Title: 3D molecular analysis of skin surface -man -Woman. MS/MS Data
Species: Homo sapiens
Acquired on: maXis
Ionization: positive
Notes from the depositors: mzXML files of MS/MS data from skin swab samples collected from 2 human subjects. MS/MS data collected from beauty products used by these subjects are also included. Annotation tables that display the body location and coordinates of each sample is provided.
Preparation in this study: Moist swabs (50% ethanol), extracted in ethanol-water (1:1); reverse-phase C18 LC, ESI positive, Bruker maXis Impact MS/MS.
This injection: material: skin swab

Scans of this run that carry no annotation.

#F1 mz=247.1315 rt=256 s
#m/z;intensidade
245.238;15.5
245.089;37.9
244.901;16.4
243.148;25.9
206.141;25.9
172.114;30.2
166.083;43.1
135.050;100.0
109.065;45.7

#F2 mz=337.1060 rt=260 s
#m/z;intensidade
337.106;100.0
335.193;10.6
329.154;9.5
321.747;1.5
319.036;9.3
299.187;10.6
292.886;10.1
281.285;9.8
281.192;11.3
276.863;6.4
268.891;7.5
267.736;8.2
259.028;5.2
241.138;8.8
229.985;3.6
226.036;14.2
225.098;8.5
191.838;11.3
179.225;11.3
124.993;7.0
118.010;8.5
88.963;6.2

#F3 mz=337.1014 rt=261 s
#m/z;intensidade
337.103;100.0
335.214;10.2
335.179;7.7
335.150;7.7
334.072;5.1
321.308;8.7
300.807;5.4
294.178;11.5
285.208;12.2
278.957;6.1
250.990;5.1
232.965;7.9
224.051;9.4
223.092;11.2
216.175;6.1
215.266;7.9
169.074;1.5
158.956;7.7

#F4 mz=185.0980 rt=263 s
#m/z;intensidade
183.144;42.5
163.115;100.0
161.969;20.0
159.092;41.7
156.139;41.7
147.139;10.8
146.105;33.3
145.104;47.5
127.089;64.2
126.864;40.8
113.951;28.3

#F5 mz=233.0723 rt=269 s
#m/z;intensidade
231.128;63.6
231.097;83.7
210.952;90.9
135.054;100.0
119.997;71.0

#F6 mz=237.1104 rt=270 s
#m/z;intensidade
237.110;100.0
235.129;35.1
197.114;37.0
191.014;27.9
171.146;18.2
163.075;27.3
151.150;29.2
107.018;27.3
95.081;9.7

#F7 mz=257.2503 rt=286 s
#m/z;intensidade
255.265;56.9
255.236;100.0
241.793;52.3
239.231;66.1
237.224;41.5
224.891;16.9
221.046;84.6
207.176;63.0
194.971;50.8
173.972;60.0
153.161;73.8
144.061;70.8
135.117;55.4
124.158;67.7
109.110;50.8

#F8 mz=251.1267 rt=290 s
#m/z;intensidade
251.123;100.0
249.228;14.5
249.148;13.6
249.105;33.3
248.095;25.9
238.118;17.5
235.994;8.8
235.093;21.9
234.977;18.0
233.120;17.5
231.043;16.2
229.994;16.2
227.953;21.9
223.946;11.8
218.197;16.2
217.078;16.7
212.011;14.5
211.096;13.6
207.107;17.5
205.144;18.9
193.116;18.9
185.151;17.1
178.097;23.2
171.123;21.9
168.974;15.4
164.972;15.4
163.141;20.2
161.137;18.0
137.013;17.5
132.889;26.3
125.020;8.3
118.002;13.6
99.993;15.4

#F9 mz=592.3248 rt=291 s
#m/z;intensidade
544.108;26.6
508.013;31.2
490.509;11.0
486.489;17.4
371.902;33.0
368.704;23.9
366.136;44.9
365.136;100.0
355.847;36.7
328.908;52.3
269.831;39.5
250.168;33.9
145.066;28.4

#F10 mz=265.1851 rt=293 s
#m/z;intensidade
263.128;100.0
247.985;33.3
247.092;83.3
241.094;41.0
220.132;76.9
201.130;44.9
177.081;17.9
165.794;7.7

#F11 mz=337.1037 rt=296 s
#m/z;intensidade
337.105;100.0
335.223;6.8
335.194;8.5
331.303;12.6
313.697;2.2
313.267;3.3
312.732;3.1
312.268;6.5
311.733;2.4
311.189;8.1
301.875;5.9
299.194;5.7
295.956;12.2
293.175;9.1
281.960;7.4
242.726;8.3
232.968;7.8
158.961;9.4
104.066;6.5

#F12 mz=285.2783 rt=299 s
#m/z;intensidade
285.276;100.0
283.242;25.2
283.145;27.7
283.044;26.9
270.024;37.0
267.163;31.9
266.231;31.1
266.159;25.2
265.264;44.5
265.176;31.1
265.021;16.0
247.246;21.0
247.127;34.4
244.244;35.3
214.018;29.4
207.216;26.0
187.169;37.0
186.160;28.6
175.090;32.8
172.197;26.0
170.187;24.4
162.900;20.2
157.125;26.9
155.175;41.2
155.098;44.5
151.077;37.0
142.018;30.2
137.104;33.6
129.091;47.1
98.973;23.5

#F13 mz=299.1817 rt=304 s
#m/z;intensidade
299.185;100.0
297.344;22.0
279.033;4.7
275.081;18.8
257.250;15.3
243.126;2.4
242.078;5.9
240.245;7.1
238.222;17.7
237.280;10.2
233.181;10.2
201.164;15.3
190.929;13.3
155.113;24.3
123.120;17.3

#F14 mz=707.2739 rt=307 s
#m/z;intensidade
705.366;33.9
704.203;15.3
671.698;33.9
665.040;22.9
660.029;21.2
635.026;30.5
571.145;27.1
545.070;36.5
525.121;33.1
523.276;34.7
465.070;44.9
421.216;28.0
381.136;31.3
368.154;39.8
366.134;56.8
365.137;100.0
360.306;21.2
350.919;28.0
312.173;43.2
251.303;47.5
247.118;31.3
217.260;27.1
122.150;16.9

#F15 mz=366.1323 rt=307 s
#m/z;intensidade
364.132;89.4
363.217;80.8
354.796;76.6
354.260;91.5
343.111;83.0
332.176;100.0
324.319;78.7
324.165;53.2
323.166;89.4
305.287;80.8
299.190;61.7
283.134;59.5
267.271;51.0
263.271;78.7
251.126;78.7
233.172;97.8
233.077;95.7
213.082;85.1
193.125;89.4
176.983;78.7
165.049;74.4
87.978;57.4

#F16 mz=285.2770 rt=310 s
#m/z;intensidade
285.278;47.1
257.241;57.1
245.073;100.0
193.050;60.0
181.213;61.4
181.159;68.6
155.153;62.8
153.008;51.4
123.128;25.7
106.086;64.3
103.071;68.6
94.878;21.4

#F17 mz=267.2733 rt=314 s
#m/z;intensidade
265.147;77.3
229.204;39.4
225.011;47.0
216.841;9.1
207.176;100.0
190.039;75.8
157.050;53.0
132.990;77.3
111.115;56.1

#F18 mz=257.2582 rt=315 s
#m/z;intensidade
255.227;89.1
239.151;67.3
236.098;100.0
220.094;85.5
215.202;50.9
206.012;89.1
188.992;80.0
167.142;72.7
135.121;76.4

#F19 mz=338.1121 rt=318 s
#m/z;intensidade
336.036;84.7
333.167;62.7
326.926;54.3
299.162;40.7
297.911;66.1
294.734;74.6
293.172;30.5
222.106;39.0
214.907;71.2
210.986;81.4
209.060;49.2
208.260;10.2
179.174;61.0
179.017;44.1
177.805;35.6
136.129;100.0

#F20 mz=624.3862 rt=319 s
#m/z;intensidade
568.365;15.3
537.161;27.0
514.809;19.8
440.687;5.4
438.725;20.7
438.467;26.1
437.896;31.5
435.052;7.2
381.252;27.0
376.900;33.3
365.142;32.4
339.900;36.9
339.173;29.7
338.113;74.8
337.101;100.0
336.076;50.4
321.286;25.2
311.266;50.4
310.269;15.3
288.917;44.1
192.036;44.1
77.023;12.6

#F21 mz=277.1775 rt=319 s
#m/z;intensidade
277.174;100.0
275.163;20.1
275.005;21.3
270.083;11.2
268.130;36.1
265.111;22.5
257.244;20.1
253.006;23.1
238.929;23.1
215.041;19.5
211.994;29.6
201.043;21.9
188.801;24.3
122.123;23.1

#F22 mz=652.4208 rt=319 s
#m/z;intensidade
650.217;8.2
614.139;13.0
556.020;17.7
550.972;15.6
541.242;14.7
516.119;21.2
438.851;13.4
406.851;9.1
366.136;16.5
365.694;15.6
365.188;15.6
365.135;100.0
358.868;10.4
338.100;10.4
337.113;13.0
320.894;16.5
310.280;11.3
276.836;19.0
145.188;12.5

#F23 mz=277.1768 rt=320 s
#m/z;intensidade
277.179;100.0
260.227;6.1
233.110;40.6
219.996;17.8
211.976;28.3
187.872;10.6
184.983;25.6
147.004;22.2

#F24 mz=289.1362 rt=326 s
#m/z;intensidade
287.282;55.9
269.262;100.0
269.226;48.5
249.187;41.2
213.204;45.6
207.890;52.9
149.907;57.3
143.104;42.7
133.985;52.9
115.955;54.4

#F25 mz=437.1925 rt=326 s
#m/z;intensidade
437.194;100.0
435.281;30.0
435.227;23.8
395.209;23.8
389.940;28.5
305.179;17.7
303.082;26.9
299.190;30.8
295.217;30.8
291.909;28.5
209.019;30.0

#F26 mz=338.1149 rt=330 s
#m/z;intensidade
336.138;62.5
331.211;77.1
325.021;58.3
321.161;41.6
285.214;68.7
280.131;85.4
226.159;66.6
146.062;97.9
135.053;100.0

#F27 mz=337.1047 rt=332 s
#m/z;intensidade
337.105;100.0
335.223;6.0
335.168;9.7
333.163;7.3
319.270;8.1
318.932;6.8
306.090;4.2
270.996;7.3
267.274;7.7
241.218;5.9
229.120;6.8
227.991;8.6
220.274;6.4
205.124;7.1
183.177;9.2

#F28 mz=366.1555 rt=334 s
#m/z;intensidade
364.314;53.8
362.186;84.6
356.688;100.0
347.790;84.6
340.869;75.0
327.084;61.5
325.100;32.7
324.333;76.9
324.208;61.5
323.230;30.8
305.850;40.4
301.131;88.5
283.855;86.5
254.099;82.7
250.949;92.3
230.931;80.8
218.255;88.5
203.994;71.2
190.918;65.4
184.840;78.8
107.089;80.8

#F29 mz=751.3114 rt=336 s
#m/z;intensidade
705.016;7.9
693.333;5.8
687.752;6.5
687.068;5.5
663.423;8.2
654.284;9.9
653.505;3.4
637.244;4.3
567.867;14.9
479.873;7.5
445.249;7.7
440.750;4.8
440.696;8.4
439.211;17.1
439.180;6.7
438.194;26.4
437.876;6.5
437.195;100.0
437.099;12.3
436.207;7.0
392.870;7.9
337.106;9.6
335.132;9.1
303.138;11.8
277.164;11.1
277.062;10.1
271.085;12.0
212.118;11.5
200.919;8.9

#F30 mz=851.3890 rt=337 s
#m/z;intensidade
835.591;4.2
795.505;3.6
549.077;3.2
457.218;3.1
439.201;9.6
438.194;36.5
437.191;100.0
419.987;3.8
413.749;4.6
412.083;3.2
365.816;3.8
270.796;4.7
258.874;3.6
181.127;4.0

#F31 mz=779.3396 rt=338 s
#m/z;intensidade
758.756;11.3
733.105;3.9
720.976;5.4
720.522;3.9
685.130;4.4
639.362;3.4
597.810;6.2
529.206;4.3
528.319;6.4
514.119;5.6
493.308;9.4
457.853;4.4
455.216;9.0
447.979;3.4
440.798;3.4
440.182;5.4
439.203;5.1
438.359;7.7
438.194;43.2
437.194;100.0
436.050;4.9
435.996;5.6
432.292;5.7
431.060;3.9
420.309;5.1
402.168;5.9
401.988;6.2
391.317;6.1
366.140;5.7
365.135;19.9
349.258;3.8
343.259;6.4
314.089;7.6
303.121;4.3
273.097;9.2

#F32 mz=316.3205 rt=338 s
#m/z;intensidade
316.324;100.0
290.866;3.1
273.252;7.1
249.177;12.3
240.276;15.3
225.866;13.5
211.895;15.3
149.057;16.6
138.991;10.7
137.910;11.0
106.088;12.9
105.037;16.3

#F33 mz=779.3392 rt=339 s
#m/z;intensidade
777.443;21.9
776.445;38.4
736.892;24.7
658.930;11.6
628.846;17.1
528.858;24.7
498.822;25.3
487.811;23.3
471.167;14.4
451.871;23.3
443.302;13.7
440.879;19.2
439.203;30.8
438.413;15.1
438.203;82.9
437.304;32.9
437.191;100.0
437.080;16.4
412.386;4.1
407.188;19.2
404.194;19.2
366.151;21.9
365.134;47.9
337.098;14.4
304.112;19.9
298.949;22.6
273.005;4.1
265.877;21.9
230.922;28.8

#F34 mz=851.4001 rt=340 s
#m/z;intensidade
808.006;23.6
719.138;20.9
658.225;20.9
575.787;5.5
556.842;37.3
553.999;28.2
457.261;22.7
438.205;33.6
437.192;100.0
433.953;19.1
408.857;22.7
400.668;41.8
366.422;13.6
361.815;23.6
340.124;50.9
306.937;5.5
276.092;30.9
226.950;33.6
135.056;37.3
133.928;23.6

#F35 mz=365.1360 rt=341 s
#m/z;intensidade
365.135;100.0
360.944;7.0
353.320;2.6
318.201;6.0
302.878;5.2
299.183;4.0
298.007;3.6
271.029;6.6
252.870;7.7
247.086;4.0
243.098;5.7
231.019;5.6
218.246;6.5
138.827;5.9
116.060;6.8

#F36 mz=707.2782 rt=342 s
#m/z;intensidade
672.161;17.2
640.866;21.6
638.093;31.9
593.161;23.3
566.824;22.4
462.775;24.1
441.845;21.6
410.056;31.0
390.884;32.8
386.892;32.8
365.785;25.0
365.736;13.8
365.137;100.0
364.716;33.6
362.936;17.2
340.924;37.9
339.195;39.6
314.211;26.7
309.211;29.3
264.923;32.8
263.041;22.4
251.085;19.8
100.995;31.9

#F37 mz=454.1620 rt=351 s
#m/z;intensidade
433.257;62.1
413.272;41.4
408.330;41.4
394.952;44.8
374.004;100.0
367.180;86.2
340.278;56.9
339.119;77.6
338.298;41.4
327.319;50.0
264.936;58.7
259.044;72.4
222.086;77.6
202.981;48.3

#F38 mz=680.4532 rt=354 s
#m/z;intensidade
641.124;9.9
616.732;7.6
614.825;18.9
612.759;11.0
598.788;12.1
496.908;11.4
483.009;7.2
477.957;7.2
474.881;12.1
438.180;8.7
437.180;10.6
428.831;14.8
366.137;14.8
365.135;100.0
342.856;14.4
338.316;15.9
338.097;13.6
337.096;12.9
198.979;14.0
174.937;16.3
91.893;12.1

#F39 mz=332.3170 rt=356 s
#m/z;intensidade
330.299;60.4
330.162;66.1
315.137;100.0
309.029;52.9
292.991;28.3
284.299;83.0
223.128;86.8
145.985;67.9
79.931;11.3

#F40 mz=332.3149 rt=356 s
#m/z;intensidade
332.318;100.0
315.105;12.5
301.110;20.2
296.021;22.6
293.175;13.0
286.901;20.2
284.294;18.8
277.178;12.5
273.189;19.7
222.178;26.4
218.870;18.8
214.837;17.8
209.114;14.9
144.888;27.4
135.056;20.2
118.082;15.4
